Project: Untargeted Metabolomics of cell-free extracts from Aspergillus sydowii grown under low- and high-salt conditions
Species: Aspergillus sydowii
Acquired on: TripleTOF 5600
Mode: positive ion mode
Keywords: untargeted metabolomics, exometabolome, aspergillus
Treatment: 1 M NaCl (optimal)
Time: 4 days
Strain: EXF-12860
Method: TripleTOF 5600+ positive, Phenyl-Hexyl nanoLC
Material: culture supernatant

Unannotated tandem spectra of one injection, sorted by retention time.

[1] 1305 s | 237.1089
91.055	3
135.062	2
149.076	2
181.050	3
187.093	1
209.115	5
213.111	2
217.141	92
219.156	100
237.109	19

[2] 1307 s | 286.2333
191.184	12
209.190	100
212.855	10
226.048	22
226.066	14
237.185	44
245.089	27
268.170	14
268.215	11
269.218	96

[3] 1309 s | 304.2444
113.069	30
185.109	23
199.170	24
202.099	24
247.003	36
248.202	80
259.065	100
263.074	27
270.197	28
286.185	29

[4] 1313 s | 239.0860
119.084	4
151.031	4
161.060	5
165.014	5
193.044	9
197.075	6
217.141	4
219.141	86
221.081	5
221.155	100

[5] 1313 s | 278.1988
117.074	27
118.076	22
217.131	20
217.147	10
218.143	100
218.157	30
219.154	16
220.157	75
235.165	16
236.171	99

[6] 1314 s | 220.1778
91.053	1
135.064	1
136.067	2
149.077	1
150.082	2
164.087	1
204.146	2
205.158	23
218.143	55
220.176	100

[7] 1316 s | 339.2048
191.179	4
227.085	20
251.144	2
251.191	3
251.210	2
253.152	2
283.144	100
293.197	4
339.205	33

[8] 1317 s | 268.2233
136.064	19
162.096	8
191.178	37
220.143	31
222.156	29
233.182	7
233.195	22
248.168	7
250.189	9
251.201	100

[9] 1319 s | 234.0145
111.120	12
146.971	13
158.973	47
160.952	29
188.009	22
188.983	100
191.999	13
192.984	16
217.109	39
217.178	13

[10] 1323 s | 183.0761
80.993	2
98.982	5
105.034	12
127.017	12
137.962	4
141.939	5
141.957	12
141.969	5
155.045	17
183.077	100

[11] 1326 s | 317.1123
183.031	11
187.005	11
189.127	58
229.011	25
259.065	13
261.148	20
270.903	13
271.263	100
273.058	13
299.199	11

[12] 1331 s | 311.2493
135.114	8
177.165	9
207.034	12
221.079	25
237.109	15
251.194	9
255.155	100
265.202	9
293.209	54
293.264	12

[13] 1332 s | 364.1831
124.112	23
136.051	100
162.059	8
218.123	12
218.137	11
262.050	8
270.166	30
280.053	8
291.059	6
306.096	20

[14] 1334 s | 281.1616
149.024	37
150.026	77
151.029	100
206.079	4
206.106	9
207.077	3
207.093	12
243.242	4

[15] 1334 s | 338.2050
60.058	100
276.237	15
281.061	25
297.091	5

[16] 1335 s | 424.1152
149.021	56
220.994	38
221.965	27
248.946	30
249.022	69
278.025	100
306.095	70
322.013	21
379.080	70
424.117	70

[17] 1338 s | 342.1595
57.073	2
177.004	2
204.978	2
233.067	3
242.068	5
261.044	11
270.103	5
298.135	3
301.140	100
335.114	6

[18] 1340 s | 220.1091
142.064	1
161.005	1
161.960	1
178.963	3
204.146	2
205.088	1
205.158	36
206.970	3
218.143	2
220.111	100

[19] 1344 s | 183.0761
97.968	3
98.986	4
105.032	10
127.014	7
137.968	4
138.971	5
141.940	4
141.958	13
155.049	15
183.080	100

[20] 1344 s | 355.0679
73.048	6
231.079	4
243.061	3
266.995	33
281.052	7
291.173	2
299.140	13
335.115	1
339.037	2
355.069	100

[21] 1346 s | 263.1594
57.073	17
71.088	8
121.027	24
123.041	9
139.038	100
151.072	8
204.982	11
217.075	9
222.009	12
245.096	8

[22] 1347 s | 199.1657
69.073	19
71.052	7
73.071	4
111.048	2
111.116	100
130.005	3
157.053	4
157.067	6
163.141	3
199.168	98

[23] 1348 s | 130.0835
61.030	35
89.061	100

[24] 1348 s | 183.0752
98.985	31
105.036	64
127.019	37
137.054	32
137.966	50
141.955	44
141.965	20
155.048	100
155.069	13
165.096	9

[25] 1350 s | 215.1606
109.098	18
127.004	7
127.112	100
139.111	7
141.006	8
142.003	8
157.015	13
157.033	23
159.033	8
215.164	45

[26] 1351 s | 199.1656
57.073	3
69.073	17
71.052	7
111.038	14
111.080	5
111.116	100
151.030	1
157.063	11
163.145	3
171.077	4

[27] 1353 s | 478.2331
119.086	87
135.080	4
299.102	2
433.172	100
437.177	2
460.239	5
478.240	17

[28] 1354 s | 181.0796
98.975	89
107.050	100
124.964	18
135.087	17
137.056	17
140.002	69
149.058	34
152.058	15
157.023	25
163.147	20

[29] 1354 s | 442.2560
119.085	100
135.083	18
179.062	10
247.130	16
263.113	23
263.131	13
292.232	9
355.175	10
397.196	43
397.217	19

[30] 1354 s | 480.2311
119.085	76
281.053	49
351.128	100
352.136	65
369.148	36
393.200	40
411.198	38
435.163	51
435.190	38
439.175	31

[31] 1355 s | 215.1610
98.976	15
109.100	14
127.113	100
129.004	8
157.020	23
157.033	18
159.025	8
197.081	8
197.164	9
215.162	81

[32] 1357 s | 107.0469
61.031	100
89.061	11
107.049	4

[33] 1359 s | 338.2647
60.056	46
97.101	19
139.118	23
219.169	21
239.160	22
281.047	100
303.313	66
321.187	17
321.315	34
338.261	85

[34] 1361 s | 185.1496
98.962	9
99.968	18
114.956	23
115.964	8
127.023	6
139.988	7
140.994	12
143.958	100
149.130	11
185.152	15

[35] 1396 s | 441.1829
349.198	21
395.211	30
400.115	8
406.364	15
423.196	23
441.177	100

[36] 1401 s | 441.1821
233.775	6
327.202	5
340.202	7
349.185	10
365.149	4
367.224	14
383.257	5
385.228	20
385.265	4
441.187	100

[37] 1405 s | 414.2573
119.084	71
129.056	3
135.078	7
235.099	4
301.123	3
328.198	3
352.133	5
369.204	100
372.247	5
396.360	7

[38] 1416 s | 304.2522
111.116	65
199.168	100
218.865	62
235.102	62
243.079	20
256.258	24
258.250	30
269.090	17
269.224	19
286.270	17

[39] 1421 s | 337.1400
116.054	49
148.023	18
172.114	100
179.107	14
204.084	35
209.068	10
291.070	10
295.213	10
300.883	12
319.213	9

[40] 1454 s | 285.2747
57.074	4
71.090	7
85.102	4
135.112	4
209.152	4
239.240	4
243.876	4
257.244	100
267.206	6
285.278	40

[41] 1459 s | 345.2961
61.031	31
89.059	100
123.112	13
145.116	22
189.024	12
225.092	18
239.141	33
257.254	24
283.045	30
299.310	21

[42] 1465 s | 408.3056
81.018	10
178.123	12
206.152	8
221.175	42
248.164	8
250.179	100
266.172	31
362.298	9
406.291	10
406.311	8

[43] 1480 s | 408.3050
164.103	14
206.149	15
220.171	10
221.175	57
248.166	11
250.176	100
266.164	10
279.226	12
321.210	18
362.305	13

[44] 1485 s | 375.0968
113.057	7
171.012	15
172.115	18
227.078	76
268.996	18
269.991	12
270.995	33
357.059	7
359.065	98
375.100	100

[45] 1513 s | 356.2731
73.049	2
159.112	3
161.094	19
176.120	6
177.091	16
249.184	100
251.961	2
266.999	6
267.995	7
268.013	2

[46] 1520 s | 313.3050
91.055	14
149.024	15
149.132	4
177.153	3
257.249	8
267.044	4
267.264	5
272.267	5
277.222	5
285.279	100

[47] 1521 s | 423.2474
156.980	6
158.998	4
170.993	7
173.007	7
237.111	4
271.126	4
323.227	13
324.229	10
341.197	100
382.228	3

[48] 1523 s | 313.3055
91.057	10
131.100	2
149.023	15
223.065	4
247.232	4
257.245	4
265.260	5
267.262	6
267.272	2
285.275	100

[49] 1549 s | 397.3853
60.058	100
268.270	7
303.312	19
309.203	19
315.167	41
321.313	21
321.326	6
338.338	96
339.335	8
339.358	10

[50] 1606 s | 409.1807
57.072	2
59.992	1
116.053	18
172.115	100
204.086	27
